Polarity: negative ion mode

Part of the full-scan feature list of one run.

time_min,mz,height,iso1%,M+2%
16.52,527.424,2.9e1,-,-
16.52,599.421,1.9e1,-,-
16.52,884.473,1.0e1,-,-
16.52,831.621,3.2e1,-,-
16.52,883.662,2.4e1,-,-
16.52,1006.738,1.9e1,-,-
16.52,900.674,1.6e1,-,-
16.52,438.351,1.4e1,-,-
16.53,136.888,5.8e1,-,-
16.53,200.858,5.4e1,-,-
16.53,1051.795,4.2e1,-,-
16.53,808.366,3.9e1,-,-
16.53,727.497,2.9e1,-,-
16.53,225.798,2.0e1,-,-
16.53,120.994,1.9e1,-,-
16.53,1036.753,1.8e1,-,-
16.53,234.815,1.8e1,-,-
16.54,1063.799,4.5e1,-,-
16.54,656.499,2.6e1,-,-
16.54,628.460,2.3e1,-,-
16.54,492.115,2.0e1,-,-
16.54,925.709,1.8e1,-,-
16.55,888.685,5.8e1,-,-
16.55,549.474,2.3e1,-,-
16.56,669.497,6.1e1,57,-
16.56,899.662,2.5e1,-,-
16.56,123.902,2.3e1,-,-
16.57,134.862,3.1e1,-,-
16.57,701.513,2.4e1,-,-
16.57,847.616,2.3e1,-,-
16.57,1179.818,1.6e1,-,-
16.57,655.496,5.0e1,-,-
16.57,406.263,4.2e1,36,-
16.57,691.536,2.2e1,-,-
16.57,325.181,2.0e1,-,-
16.58,485.285,4.6e1,-,-
16.58,909.721,3.8e1,-,-
16.58,1149.823,1.5e1,-,-
16.59,1005.736,3.4e1,-,-
16.59,925.234,2.7e1,-,-
16.59,805.593,2.2e1,-,-
16.59,601.425,2.2e1,-,-
16.59,955.701,1.9e1,-,-
16.59,671.519,1.9e1,-,-
16.59,510.325,1.2e1,-,-
16.60,132.870,3.4e1,-,-
16.60,466.333,3.1e1,-,-
16.60,469.353,2.1e1,-,-
16.60,125.926,1.5e1,-,-
16.61,1064.773,5.3e1,-,-
16.61,117.923,4.4e1,-,-
16.61,801.592,2.5e1,-,-
16.61,135.897,2.4e1,-,-
16.61,594.204,1.8e1,-,-
16.61,772.390,1.5e1,-,-
16.62,1077.785,3.5e1,-,-
16.62,871.635,3.0e1,-,-
16.62,795.594,2.2e1,-,-
16.62,937.676,1.9e1,-,-
16.62,863.613,1.7e1,-,-
16.62,926.224,1.7e1,-,-
16.62,568.432,1.1e1,-,-
16.63,889.674,3.8e1,-,-
16.63,713.166,2.1e1,-,-
16.63,293.182,2.1e1,-,-
16.63,914.644,2.1e1,-,-
16.63,1037.768,1.3e1,-,-
16.64,574.438,3.9e1,-,-
16.64,221.847,2.5e1,-,-
16.64,725.514,1.8e1,-,-
16.64,729.538,1.6e1,-,-
16.64,1048.766,1.5e1,-,-
16.65,509.349,6.3e1,-,-
16.65,1064.799,5.2e1,55,-
16.65,1078.777,3.9e1,-,-
16.65,1120.824,3.3e1,-,-
16.65,973.707,1.7e1,-,-
16.66,930.678,5.1e1,-,-
16.66,899.678,4.2e1,-,-
16.66,1133.848,3.7e1,-,-
16.66,890.686,1.5e1,-,-
16.67,101.933,4.0e1,-,-
16.67,234.824,2.3e1,-,-
16.67,978.700,2.0e1,-,-
16.68,991.711,5.1e1,-,-
16.68,219.847,4.2e1,-,-
16.68,199.849,3.8e1,-,-
16.68,831.627,3.4e1,-,-
16.68,886.691,2.7e1,-,-
16.68,1149.810,2.4e1,87,-
16.68,1022.706,1.8e1,-,-
16.68,118.899,1.5e1,-,-
16.68,513.377,1.4e1,-,-
16.68,519.369,1.2e1,-,-
16.68,909.712,4.7e1,-,-
16.68,1005.745,4.3e1,-,-
16.68,817.598,3.4e1,68,-
16.68,933.668,3.0e1,-,-
16.68,1147.845,2.1e1,-,-
16.68,1132.831,1.4e1,-,-
16.69,923.663,3.3e1,-,-
16.69,932.681,2.8e1,-,-
16.69,920.669,2.6e1,-,-
16.69,221.840,2.4e1,-,-
16.69,883.633,2.1e1,-,-
16.69,1107.811,2.1e1,-,-
16.69,1006.775,2.1e1,-,-
16.69,1061.759,1.8e1,-,-
16.69,1155.822,1.7e1,-,-
16.69,492.113,1.6e1,-,-
16.70,909.730,5.0e1,-,-
16.70,846.609,2.9e1,-,-
16.70,134.860,2.4e1,-,-
16.70,925.206,2.3e1,-,-
16.70,1138.835,1.9e1,-,-
16.70,1108.829,1.5e1,-,-
16.70,125.928,1.5e1,-,-
16.71,437.335,4.5e1,-,-
16.71,1065.775,4.5e1,-,-
16.71,727.493,3.3e1,-,-
16.71,628.439,3.0e1,-,-
16.71,911.709,2.3e1,-,-
16.71,577.450,2.0e1,-,-
16.71,494.103,1.9e1,-,-
16.71,1163.830,1.7e1,-,-
16.71,865.652,1.0e1,-,-
16.72,930.698,5.2e1,-,-
16.72,904.666,4.1e1,-,-
16.72,872.658,3.2e1,-,-
16.72,657.444,3.0e1,-,-
16.73,711.504,5.7e1,-,-
16.73,714.476,3.5e1,-,-
16.73,695.509,3.0e1,-,-
16.73,135.895,1.9e1,-,-
16.74,918.669,4.2e1,-,-
16.74,293.175,1.8e1,-,-
16.74,1053.773,1.5e1,-,-
16.74,871.658,4.9e1,-,-
16.74,423.322,4.3e1,-,-
16.74,931.678,4.2e1,-,-
16.74,701.523,3.0e1,-,-
16.74,886.668,2.4e1,-,-
16.74,492.105,1.5e1,-,-
16.75,481.334,5.2e1,-,-
16.75,1136.829,4.9e1,-,-
16.75,407.267,2.0e1,-,-
16.75,461.360,1.2e1,-,-
16.75,689.486,1.2e1,-,-
16.76,943.709,4.0e1,-,-
16.76,1052.804,2.8e1,-,-
16.76,791.557,2.5e1,-,-
16.76,667.513,2.3e1,-,-
16.77,496.318,4.1e1,-,-
16.77,991.731,4.0e1,-,-
16.77,293.167,1.9e1,-,-
16.78,1148.808,2.0e1,-,-
16.78,696.518,1.9e1,-,-
16.79,874.682,4.0e1,-,-
16.79,1065.800,3.8e1,-,-
16.79,925.223,2.5e1,-,-
16.79,872.642,2.3e1,-,-
16.79,1033.738,2.2e1,-,-
16.79,709.544,2.1e1,-,-
16.79,482.335,3.0e1,-,-
16.79,135.896,2.4e1,-,-
16.80,1046.764,3.3e1,-,-
16.80,693.523,3.2e1,-,-
16.80,713.177,2.5e1,-,-
16.80,1007.751,2.4e1,-,-
16.80,575.433,1.8e1,-,-
16.81,479.336,4.4e1,-,-
16.81,919.677,4.2e1,-,-
16.81,910.717,3.8e1,-,-
16.81,569.420,2.9e1,-,-
16.81,1093.795,2.2e1,-,-
16.81,942.712,1.8e1,-,-
16.81,184.867,1.6e1,-,-
16.81,877.667,1.3e1,-,-
16.82,627.441,5.0e1,-,-
16.82,219.843,3.0e1,-,-
16.82,973.715,1.7e1,-,-
16.82,123.901,1.3e1,-,-
16.83,199.804,5.7e1,-,-
16.83,914.671,3.0e1,-,-
16.83,808.381,1.7e1,-,-
16.84,909.721,6.0e1,-,-
16.84,727.507,5.5e1,-,-
16.84,541.419,4.8e1,-,-
16.84,1091.798,4.4e1,-,-
16.84,1137.816,3.5e1,-,-
16.84,1131.847,1.9e1,-,-
16.85,527.425,4.3e1,-,-
16.85,918.663,4.2e1,-,-
16.85,1006.735,3.9e1,74,-
16.85,641.456,3.6e1,-,-
16.85,804.586,2.5e1,-,-
16.85,1161.841,2.4e1,-,-
16.85,245.153,2.2e1,-,-
16.85,682.505,1.7e1,-,-
16.85,613.447,5.1e1,-,-
16.85,885.660,4.7e1,-,-
16.85,132.867,4.2e1,-,-
16.85,872.659,3.5e1,-,-
16.85,687.504,3.2e1,-,-
16.85,950.701,1.7e1,-,-
16.85,1118.808,1.6e1,-,-
16.86,1077.777,6.2e1,87,-
16.86,1136.825,5.6e1,-,-
16.86,904.672,4.8e1,-,-
16.86,992.720,3.6e1,-,-
16.86,1105.801,3.5e1,-,-
16.86,712.508,2.7e1,-,-
16.86,1164.848,1.7e1,-,-
16.87,899.665,5.1e1,-,-
16.87,485.275,3.9e1,-,-
16.87,714.500,3.9e1,-,-
16.87,1035.753,3.4e1,-,-
16.87,1149.849,3.2e1,-,-
16.87,791.568,2.5e1,-,-
16.87,890.682,2.4e1,-,-
16.87,595.428,1.1e1,-,-
16.88,1119.826,6.0e1,-,-
16.88,931.677,5.8e1,55,-
16.88,1005.735,5.3e1,64,56
16.88,918.679,4.2e1,-,-
16.88,911.689,3.2e1,-,-
16.88,701.491,2.9e1,-,-
16.88,349.240,2.4e1,-,-
16.88,492.108,2.0e1,-,-
16.88,1155.813,2.0e1,-,-
16.89,1045.756,4.3e1,-,-
16.89,861.645,2.6e1,-,-
16.89,969.714,2.3e1,-,-
16.89,639.474,2.2e1,-,-
16.89,955.709,2.1e1,-,-
16.89,951.664,2.0e1,-,-
16.90,831.598,5.8e1,-,-
16.90,1137.851,3.8e1,-,-
16.90,845.612,3.6e1,-,-
16.90,482.345,3.6e1,-,-
16.90,1047.764,3.5e1,-,-
16.90,568.433,3.2e1,-,-
16.90,937.683,2.1e1,-,-
16.90,144.920,3.7e1,-,-
16.90,891.650,2.9e1,-,-
16.90,562.200,1.8e1,-,-
16.91,1034.746,1.5e1,-,-
16.92,829.599,3.7e1,-,-
16.92,199.849,3.7e1,-,-
16.92,789.555,3.5e1,-,-
16.92,913.700,2.8e1,-,-
16.92,863.649,1.9e1,-,-
16.92,178.845,1.5e1,-,-
16.92,1438.999,1.2e1,-,-
16.93,533.460,3.9e1,-,-
16.93,830.619,3.1e1,-,-
16.93,872.668,2.8e1,-,-
16.93,1009.749,1.7e1,-,-
16.94,1107.810,3.0e1,-,-
16.94,1092.777,2.8e1,-,-
16.94,563.430,1.8e1,-,-
16.94,1184.817,1.4e1,-,-
16.94,1020.746,1.4e1,-,-
16.94,714.175,1.3e1,-,-
16.95,873.662,4.0e1,-,-
16.95,406.269,3.9e1,-,-
16.95,925.685,3.6e1,-,-
16.96,599.379,3.9e1,-,-
16.96,1163.811,2.1e1,-,-
16.96,735.588,1.9e1,-,-
16.96,153.869,1.6e1,-,-
16.96,613.442,5.1e1,38,-
16.96,845.629,3.7e1,-,-
16.96,933.666,3.2e1,-,-
16.96,739.521,2.9e1,-,-
16.96,940.704,2.3e1,-,-
16.96,1080.787,1.8e1,-,-
16.96,137.891,1.6e1,-,-
16.97,1047.781,3.8e1,-,-
16.97,1079.757,3.0e1,-,-
16.98,792.486,4.1e1,-,-
16.98,1151.826,1.9e1,-,-
16.98,897.684,1.8e1,-,-
16.99,485.289,4.2e1,-,-
16.99,913.675,3.5e1,-,-
16.99,719.640,3.0e1,-,-
16.99,944.697,2.7e1,-,-
16.99,1094.813,1.8e1,-,-
16.99,802.618,1.7e1,-,-
17.00,1077.784,5.6e1,-,-
17.00,1091.808,4.7e1,71,-
17.00,1046.760,3.7e1,-,-
17.00,1131.829,3.0e1,-,-
17.00,1148.835,2.5e1,-,-
17.00,1157.798,1.1e1,-,-
17.01,860.589,4.5e1,-,-
17.01,846.620,3.2e1,-,-
17.01,1161.829,2.2e1,-,-
17.01,1021.727,2.9e1,-,-
17.01,1155.820,2.4e1,-,-
17.01,713.170,2.1e1,-,-
17.01,611.460,1.9e1,-,-
17.02,943.727,3.8e1,-,-
17.02,1103.807,3.0e1,-,-
17.02,1139.805,2.5e1,-,-
17.02,978.714,2.2e1,-,-
17.02,872.664,2.2e1,-,-
17.03,1136.834,6.3e1,72,-
17.03,627.437,4.5e1,-,-
17.03,1005.756,4.1e1,-,-
17.03,733.610,2.7e1,-,-
17.03,1013.777,2.4e1,-,-
17.03,721.510,2.4e1,-,-
17.04,1134.834,5.5e1,-,-
17.04,113.927,4.5e1,-,-
17.04,910.712,3.4e1,-,-
17.04,925.225,3.0e1,-,-
17.04,1089.791,2.7e1,-,-
17.04,1034.737,2.4e1,-,-
17.04,1129.779,1.8e1,-,-
17.05,1078.800,4.7e1,-,-
17.05,845.607,4.2e1,-,-
17.05,712.512,2.5e1,-,-
17.05,1123.792,2.2e1,-,-
17.05,799.616,2.1e1,-,-
17.06,991.729,5.3e1,-,-
17.06,931.666,5.0e1,-,-
17.06,1105.807,3.7e1,-,-
17.06,795.585,3.5e1,-,-
17.06,817.605,3.5e1,-,-
17.06,886.673,2.7e1,-,-
17.06,806.629,2.4e1,-,-
17.06,407.264,2.2e1,-,-
17.06,953.680,2.2e1,-,-
17.07,701.493,5.9e1,-,-
17.07,889.678,5.0e1,45,-
17.07,992.718,4.4e1,-,-
17.07,1006.761,3.7e1,-,-
17.07,871.670,3.4e1,-,-
17.07,977.720,3.3e1,-,-
17.07,932.655,3.1e1,-,-
17.07,656.518,2.0e1,-,-
17.07,1081.805,2.9e1,-,-
17.07,997.766,2.6e1,-,-
17.07,920.658,2.6e1,-,-
17.07,1075.762,2.1e1,-,-
17.08,909.712,5.5e1,-,-
17.08,1120.829,4.9e1,-,-
17.08,686.496,3.3e1,-,-
17.08,715.486,2.8e1,-,-
17.08,1053.799,1.7e1,-,-
17.09,1065.783,6.0e1,-,-
17.09,1047.746,3.4e1,-,-
17.09,1139.815,3.1e1,-,-
17.09,1439.994,2.5e1,-,-
17.10,627.453,5.8e1,53,-
17.10,1091.790,5.4e1,84,62
17.10,406.267,4.4e1,40,-
17.10,234.822,4.1e1,-,-
17.10,485.269,4.0e1,-,-
17.10,871.647,3.7e1,-,-
17.10,293.173,2.4e1,-,-
17.11,1078.783,5.6e1,-,-
17.11,1046.742,2.9e1,-,-
17.11,1169.819,2.7e1,-,-
17.11,1148.822,2.6e1,-,-
17.11,796.604,2.4e1,-,-
17.11,863.620,2.1e1,-,-
17.12,900.663,3.2e1,-,-
17.12,218.825,2.8e1,-,-
17.12,199.803,5.7e1,-,-
17.12,113.925,4.6e1,-,-
17.12,497.328,4.1e1,-,-
17.12,438.335,3.6e1,-,-
17.12,349.236,3.5e1,-,-
17.12,1052.786,3.0e1,-,-
17.12,201.853,2.9e1,-,-
17.12,629.448,2.8e1,-,-
17.12,219.841,2.2e1,-,-
17.12,1155.832,1.8e1,-,-
17.13,577.436,3.1e1,-,-
17.13,1107.815,2.6e1,-,-
17.14,117.922,5.9e1,-,-
17.14,918.685,5.4e1,-,-
17.14,787.528,5.4e1,-,-
17.14,132.867,4.4e1,-,-
17.14,873.670,3.9e1,-,-
17.14,941.693,3.7e1,-,-
17.14,930.668,3.4e1,-,-
17.14,137.891,2.1e1,-,-
17.15,1005.750,3.9e1,-,-
17.15,939.682,3.5e1,-,-
17.15,1035.758,3.2e1,-,-
17.15,753.580,2.8e1,-,-
17.15,955.711,2.1e1,-,-
17.16,943.718,4.5e1,-,-
17.16,1075.788,2.3e1,-,-
17.16,649.234,2.2e1,-,-
17.16,953.714,1.8e1,-,-
17.16,827.619,1.4e1,-,-
